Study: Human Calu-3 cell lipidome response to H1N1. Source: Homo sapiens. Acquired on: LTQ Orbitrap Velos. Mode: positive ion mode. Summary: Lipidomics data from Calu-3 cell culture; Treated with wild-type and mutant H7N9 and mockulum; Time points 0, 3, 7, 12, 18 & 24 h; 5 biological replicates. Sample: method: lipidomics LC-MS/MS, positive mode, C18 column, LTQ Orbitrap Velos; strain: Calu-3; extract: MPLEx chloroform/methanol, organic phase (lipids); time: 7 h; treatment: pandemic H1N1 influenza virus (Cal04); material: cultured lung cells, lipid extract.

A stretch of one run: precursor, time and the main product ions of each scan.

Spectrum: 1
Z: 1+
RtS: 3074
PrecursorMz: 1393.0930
masses: [688.7094, 689.7001, 690.6042, 703.5831, 704.5443, 705.5341, 717.6637, 873.6042, 886.7323, 1334.1267]
heights: [2, 5, 100, 46, 12, 2, 3, 77, 4, 3]

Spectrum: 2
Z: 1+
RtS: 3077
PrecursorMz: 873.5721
masses: [283.0273, 359.2297, 477.3387, 591.2725, 613.6125, 614.8594, 690.6259, 813.9900, 814.6519, 856.5535]
heights: [36, 13, 12, 10, 100, 8, 41, 9, 18, 21]

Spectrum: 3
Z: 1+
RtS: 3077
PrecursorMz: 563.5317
masses: [95.0843, 97.1000, 109.0999, 111.1154, 121.0997, 123.1151, 135.1153, 265.2489, 323.2908, 563.5345]
heights: [48, 100, 29, 51, 20, 19, 20, 25, 15, 39]

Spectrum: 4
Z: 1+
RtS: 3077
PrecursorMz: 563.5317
masses: [135.1721, 169.0409, 177.0889, 281.1221, 289.3383, 307.2448, 321.3794, 339.7896, 507.3765, 545.5758]
heights: [18, 19, 27, 100, 41, 77, 26, 17, 21, 36]

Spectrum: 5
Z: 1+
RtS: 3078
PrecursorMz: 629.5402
masses: [93.0687, 95.0844, 97.1000, 107.0842, 109.0998, 121.0996, 123.1152, 135.1150, 339.2845, 629.5411]
heights: [15, 67, 23, 17, 50, 35, 20, 30, 17, 100]

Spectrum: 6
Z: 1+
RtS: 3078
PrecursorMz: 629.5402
masses: [265.3184, 273.2877, 291.2520, 321.2493, 339.2974, 341.3737, 342.3330, 343.3247, 347.3449, 555.7501]
heights: [14, 11, 13, 7, 100, 15, 26, 22, 25, 7]

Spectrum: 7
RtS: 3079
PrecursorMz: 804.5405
masses: [184.0289, 438.5061, 524.3280, 599.6090, 621.5948, 745.6083]
heights: [2, 1, 1, 1, 21, 100]

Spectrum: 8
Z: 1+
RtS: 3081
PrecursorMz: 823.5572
masses: [184.0961, 459.2572, 522.3336, 563.6788, 638.8206, 693.5597, 725.7582, 763.6171, 764.5647, 805.7645]
heights: [35, 9, 11, 10, 23, 10, 14, 27, 100, 21]

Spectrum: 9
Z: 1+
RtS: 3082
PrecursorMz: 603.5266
masses: [95.0844, 97.1000, 109.0998, 111.1154, 121.0995, 123.1152, 135.1149, 265.2487, 341.3006, 603.5258]
heights: [66, 29, 47, 14, 29, 25, 25, 21, 32, 100]

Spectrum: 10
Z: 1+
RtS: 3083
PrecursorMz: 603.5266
masses: [245.2426, 247.2339, 263.1833, 265.2362, 313.3009, 319.2392, 321.3642, 339.3336, 341.2974, 529.5787]
heights: [6, 5, 3, 20, 16, 4, 4, 7, 100, 4]

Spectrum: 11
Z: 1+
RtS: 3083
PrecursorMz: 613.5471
masses: [91.0529, 93.0686, 95.0844, 97.1001, 105.0685, 107.0838, 109.0996, 119.0839, 121.1000, 501.2394]
heights: [43, 61, 80, 66, 41, 44, 48, 57, 74, 100]

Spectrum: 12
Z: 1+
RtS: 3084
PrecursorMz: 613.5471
masses: [155.1853, 189.0825, 263.3049, 281.2613, 297.3364, 307.3192, 371.3964, 373.4022, 557.2582, 595.5800]
heights: [19, 12, 12, 100, 32, 12, 37, 39, 81, 14]

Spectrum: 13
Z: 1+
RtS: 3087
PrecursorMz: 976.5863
masses: [272.9657, 517.0799, 537.5339, 720.6851, 841.3042, 856.1058, 918.8081, 930.7147, 940.8553, 958.0216]
heights: [26, 30, 51, 100, 33, 36, 33, 32, 45, 61]

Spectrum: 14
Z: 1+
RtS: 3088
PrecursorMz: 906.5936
masses: [502.3474, 504.2827, 846.6407, 847.6830, 848.5856, 870.6219, 874.7101, 888.5244, 889.6896, 897.3683]
heights: [13, 11, 100, 22, 23, 12, 13, 20, 20, 11]

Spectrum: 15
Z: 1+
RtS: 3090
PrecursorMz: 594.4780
masses: [235.1354, 267.2855, 268.2069, 336.3792, 389.1531, 449.2733, 534.4584, 538.0602, 557.5657, 576.7478]
heights: [39, 55, 26, 24, 26, 27, 26, 25, 39, 100]

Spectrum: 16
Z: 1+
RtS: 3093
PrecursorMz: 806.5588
masses: [184.0427, 221.9622, 522.5422, 622.5879, 623.5335, 719.6985, 747.5148, 772.9664, 788.6815, 806.5696]
heights: [100, 3, 2, 4, 15, 6, 48, 3, 5, 5]

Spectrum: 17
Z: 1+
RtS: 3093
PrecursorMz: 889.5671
masses: [184.1509, 405.3243, 627.6757, 629.6806, 691.0342, 804.7394, 853.8616, 854.7738, 871.0355, 871.8010]
heights: [7, 11, 8, 100, 9, 32, 9, 8, 7, 81]

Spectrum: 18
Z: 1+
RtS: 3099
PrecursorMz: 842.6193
masses: [184.0858, 558.3193, 617.4601, 741.4786, 755.6547, 781.8618, 783.0305, 783.7892, 824.7808, 833.6406]
heights: [46, 21, 24, 18, 32, 17, 33, 57, 100, 27]

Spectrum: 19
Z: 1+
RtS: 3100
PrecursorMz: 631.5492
masses: [91.0531, 93.0687, 94.0721, 95.0844, 96.0876, 97.0999, 107.0842, 108.0874, 109.0997, 121.0995]
heights: [30, 69, 28, 100, 36, 23, 50, 21, 55, 39]

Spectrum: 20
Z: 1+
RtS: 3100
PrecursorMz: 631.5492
masses: [268.2753, 290.3163, 339.2822, 340.2521, 341.3279, 342.2877, 345.3169, 346.2981, 347.4086, 557.4893]
heights: [17, 27, 28, 51, 44, 18, 39, 100, 40, 24]

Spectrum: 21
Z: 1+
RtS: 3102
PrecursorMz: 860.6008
masses: [120.9650, 124.9972, 184.0705, 185.0739, 186.0739, 207.9948, 262.0470, 675.5101, 677.5391, 801.5214]
heights: [2, 3, 100, 12, 5, 13, 28, 3, 9, 5]

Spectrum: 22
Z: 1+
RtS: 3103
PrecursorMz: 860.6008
masses: [262.0911, 603.3345, 653.7023, 675.7736, 762.7092, 773.6285, 774.8081, 796.8452, 801.4890, 842.5970]
heights: [51, 31, 30, 27, 22, 26, 21, 23, 100, 39]

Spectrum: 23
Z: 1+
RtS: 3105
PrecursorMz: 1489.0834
masses: [706.5692, 707.5820, 720.5857, 782.6198, 783.6277, 796.6420, 797.6649, 889.6357, 965.7234, 1429.0481]
heights: [82, 23, 12, 100, 34, 15, 5, 4, 5, 4]

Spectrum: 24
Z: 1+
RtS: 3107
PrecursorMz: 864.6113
masses: [184.0113, 237.9566, 599.2816, 696.9434, 740.8171, 752.3065, 762.2798, 763.7322, 805.5574, 845.9393]
heights: [96, 76, 55, 90, 57, 56, 50, 72, 100, 89]

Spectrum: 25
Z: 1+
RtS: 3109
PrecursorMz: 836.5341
masses: [184.1046, 508.4637, 512.3811, 582.6066, 676.2999, 677.0719, 738.5397, 777.6775, 818.6117, 821.1100]
heights: [20, 24, 6, 9, 6, 7, 10, 28, 100, 13]

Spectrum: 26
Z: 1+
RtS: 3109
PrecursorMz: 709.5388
masses: [124.9982, 184.0709, 185.0744, 186.0751, 187.0786]
heights: [3, 100, 36, 28, 4]

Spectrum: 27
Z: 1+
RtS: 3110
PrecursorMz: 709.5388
masses: [183.9841, 185.0797, 186.0587, 187.1566, 498.4409, 585.3849, 651.3108, 653.2849, 691.0483, 691.7020]
heights: [100, 40, 34, 6, 1, 1, 4, 1, 2, 2]

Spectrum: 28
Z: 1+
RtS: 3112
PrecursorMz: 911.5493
masses: [265.0227, 282.9794, 443.2640, 623.4717, 627.3715, 629.5811, 650.7821, 651.5881, 652.5741, 669.6266]
heights: [2, 55, 1, 1, 2, 29, 3, 100, 2, 7]

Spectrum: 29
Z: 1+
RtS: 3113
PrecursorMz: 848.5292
masses: [102.0536, 120.9645, 124.0352, 222.0105, 341.3004, 443.2466, 463.2154, 627.5253, 649.5076, 747.4827]
heights: [2, 20, 7, 100, 5, 1, 2, 5, 17, 1]

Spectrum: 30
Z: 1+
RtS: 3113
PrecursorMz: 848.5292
masses: [221.9140, 341.3341, 562.4530, 564.3560, 627.5763, 649.5464, 747.5403, 748.5641]
heights: [100, 1, 1, 2, 16, 77, 77, 1]

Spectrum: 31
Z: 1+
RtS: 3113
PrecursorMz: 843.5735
masses: [184.0706, 222.0093, 252.2655, 264.2647, 282.2766, 413.2358, 504.5003, 520.4984, 661.4154, 782.5682]
heights: [100, 4, 3, 31, 3, 2, 3, 4, 32, 2]

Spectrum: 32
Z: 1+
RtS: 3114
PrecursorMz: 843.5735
masses: [264.2736, 450.2837, 490.5674, 502.5923, 520.5187, 645.7440, 661.5626, 785.7552, 787.4047, 826.8479]
heights: [23, 9, 8, 31, 44, 7, 100, 17, 9, 12]

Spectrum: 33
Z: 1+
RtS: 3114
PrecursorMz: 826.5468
masses: [120.9645, 184.0705, 222.0103, 339.2840, 340.2877, 367.3150, 368.3188, 459.2418, 460.2450, 488.2753]
heights: [20, 100, 14, 15, 14, 12, 17, 12, 10, 9]

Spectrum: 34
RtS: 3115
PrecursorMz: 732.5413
masses: [183.9771, 185.0630, 186.0349, 537.6457, 671.5448, 672.5654, 673.5782, 713.7286]
heights: [100, 7, 3, 3, 3, 12, 2, 2]

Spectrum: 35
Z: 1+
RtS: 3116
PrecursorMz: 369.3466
masses: [95.0844, 109.0998, 135.1150, 147.1148, 149.1304, 161.1303, 175.1456, 243.2073, 259.2385, 369.3466]
heights: [6, 8, 13, 16, 8, 16, 8, 7, 7, 100]

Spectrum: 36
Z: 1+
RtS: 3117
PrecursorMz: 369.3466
masses: [135.1106, 161.1188, 189.1522, 203.1773, 233.2328, 243.2075, 257.2226, 259.2293, 273.2502, 287.2849]
heights: [52, 66, 53, 66, 84, 100, 63, 65, 52, 86]

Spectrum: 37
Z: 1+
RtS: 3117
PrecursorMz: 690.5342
masses: [184.1457, 331.9887, 580.4042]
heights: [100, 11, 22]

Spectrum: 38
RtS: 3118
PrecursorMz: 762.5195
masses: [184.0259, 185.0826, 508.5235, 577.5881, 603.6237, 621.5166, 625.6909, 703.4670, 719.6367, 744.6490]
heights: [100, 12, 10, 42, 8, 36, 12, 14, 9, 15]

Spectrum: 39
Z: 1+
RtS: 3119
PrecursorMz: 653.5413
masses: [91.0531, 93.0687, 95.0843, 97.1000, 105.0685, 109.0998, 119.0840, 131.0838, 133.0994, 653.5401]
heights: [64, 48, 92, 35, 58, 55, 63, 37, 44, 100]

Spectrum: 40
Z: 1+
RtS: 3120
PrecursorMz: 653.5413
masses: [171.0563, 185.0676, 201.0331, 203.0983, 267.2178, 295.2163, 313.2456, 341.2838, 367.2973, 369.2774]
heights: [9, 9, 9, 8, 12, 15, 8, 100, 20, 33]

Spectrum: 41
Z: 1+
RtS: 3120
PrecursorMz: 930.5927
masses: [300.9514, 629.6821, 670.4868, 709.7638, 755.3682, 870.7549, 886.7212, 911.6743, 912.7780, 913.7687]
heights: [30, 14, 47, 15, 16, 28, 18, 27, 100, 39]

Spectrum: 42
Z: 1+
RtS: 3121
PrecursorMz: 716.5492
masses: [166.1002, 184.0183, 185.0120, 393.2769, 403.4225, 575.5615, 579.4909, 580.7350, 658.4061, 716.5474]
heights: [1, 100, 5, 2, 1, 4, 2, 2, 2, 17]

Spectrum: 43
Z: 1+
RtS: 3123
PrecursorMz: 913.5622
masses: [184.0707, 203.0501, 265.0047, 283.0150, 284.0186, 285.0193, 341.3003, 630.5439, 631.5482, 653.5348]
heights: [11, 3, 3, 100, 29, 18, 5, 5, 15, 8]

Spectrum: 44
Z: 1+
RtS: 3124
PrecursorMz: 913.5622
masses: [282.9615, 283.9785, 284.9886, 629.6339, 630.6425, 631.6614, 651.6897, 652.5931, 653.6018, 671.6585]
heights: [69, 17, 9, 7, 15, 13, 22, 71, 100, 8]

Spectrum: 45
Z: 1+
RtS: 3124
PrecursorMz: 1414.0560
masses: [706.5863, 707.5781, 708.5870, 720.5681, 721.5864, 722.6801, 889.6234, 890.6703, 891.6949, 1354.0477]
heights: [83, 100, 22, 13, 15, 3, 5, 7, 2, 5]

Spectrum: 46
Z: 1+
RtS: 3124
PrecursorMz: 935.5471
masses: [95.0845, 109.1000, 203.0498, 265.0049, 283.0152, 443.2472, 653.5412, 675.5240, 693.5331, 935.5478]
heights: [1, 1, 2, 4, 100, 2, 16, 19, 3, 2]

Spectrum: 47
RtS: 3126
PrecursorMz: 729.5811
masses: [183.9594, 523.5150, 524.4860, 545.4707, 546.5234, 668.3314, 669.5049, 670.4818, 671.4709, 711.6283]
heights: [99, 1, 2, 10, 12, 1, 93, 100, 3, 13]

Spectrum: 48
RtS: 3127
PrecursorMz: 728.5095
masses: [146.9797, 184.0706, 211.2027, 413.2008, 441.2310, 523.4647, 544.4876, 545.4459, 669.4373, 728.5089]
heights: [100, 69, 1, 3, 3, 47, 1, 77, 50, 29]

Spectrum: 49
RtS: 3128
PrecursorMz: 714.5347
masses: [184.0637, 482.3162, 485.4402, 507.6064, 573.7034, 649.7339, 654.4583, 682.7006, 695.4733, 697.4056]
heights: [100, 11, 4, 4, 5, 4, 4, 3, 3, 4]

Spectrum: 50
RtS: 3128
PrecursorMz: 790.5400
masses: [184.0006, 206.9575, 207.9967, 584.6227, 603.5242, 604.6016, 605.6736, 649.6030, 731.5737, 772.6569]
heights: [78, 16, 5, 20, 10, 9, 100, 66, 5, 36]

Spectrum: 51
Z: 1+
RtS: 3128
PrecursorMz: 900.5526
masses: [184.0705, 185.0751, 265.0055, 283.0149, 284.0182, 617.5380, 618.5433, 640.5225, 715.4572, 900.5562]
heights: [89, 4, 3, 100, 16, 3, 19, 6, 6, 3]

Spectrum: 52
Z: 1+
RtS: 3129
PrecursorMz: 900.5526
masses: [282.9526, 284.0056, 617.7450, 618.7124, 639.5701, 640.6193, 658.6815, 715.6475, 864.7642, 882.8420]
heights: [100, 11, 15, 19, 11, 80, 10, 22, 8, 22]

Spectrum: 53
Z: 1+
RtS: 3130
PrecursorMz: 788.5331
masses: [184.0027, 184.9865, 603.6801, 631.2786, 647.6144, 729.6844, 745.0371, 745.7983, 759.4574, 770.6697]
heights: [100, 14, 68, 21, 35, 27, 22, 24, 12, 73]

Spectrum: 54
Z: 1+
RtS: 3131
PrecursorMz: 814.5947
masses: [183.9980, 607.4061, 645.5986, 692.5961, 716.6847, 727.4279, 729.8328, 771.6711, 796.7566, 807.2040]
heights: [100, 37, 23, 33, 97, 21, 86, 26, 74, 56]

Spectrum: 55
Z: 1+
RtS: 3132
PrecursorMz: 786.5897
masses: [184.0103, 185.0523, 186.0763, 522.4743, 601.5573, 645.5326, 727.5741, 728.6384, 743.4950, 768.6327]
heights: [100, 5, 5, 8, 17, 55, 17, 3, 47, 14]

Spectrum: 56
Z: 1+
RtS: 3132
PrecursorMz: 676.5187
masses: [166.0233, 184.0020, 312.2533, 319.3640, 450.2480, 483.3131, 619.1838, 630.6284, 658.6790, 671.2683]
heights: [2, 100, 2, 2, 2, 3, 3, 2, 7, 2]

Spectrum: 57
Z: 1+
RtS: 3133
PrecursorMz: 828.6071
masses: [184.0256, 450.3708, 646.4558, 682.4470, 687.8654, 769.6088, 770.5145, 772.3794, 785.7615, 810.6022]
heights: [86, 12, 11, 12, 11, 100, 16, 26, 12, 13]

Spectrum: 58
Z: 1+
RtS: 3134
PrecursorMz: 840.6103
masses: [183.9917, 238.0151, 572.3340, 653.5552, 654.5946, 655.6868, 657.5536, 739.5546, 781.7010, 822.7395]
heights: [90, 11, 11, 12, 22, 87, 11, 17, 67, 100]

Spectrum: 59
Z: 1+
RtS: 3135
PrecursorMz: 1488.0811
masses: [706.5299, 720.5555, 732.6422, 756.6382, 782.5516, 783.5986, 796.6213, 889.6229, 965.6764, 1429.0640]
heights: [72, 9, 7, 8, 100, 3, 14, 5, 4, 6]

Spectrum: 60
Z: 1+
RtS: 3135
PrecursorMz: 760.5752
masses: [184.0260, 311.3369, 322.2656, 366.3367, 463.2676, 508.5268, 522.5245, 563.6985, 742.4775, 743.5409]
heights: [100, 2, 2, 3, 3, 6, 3, 3, 8, 4]
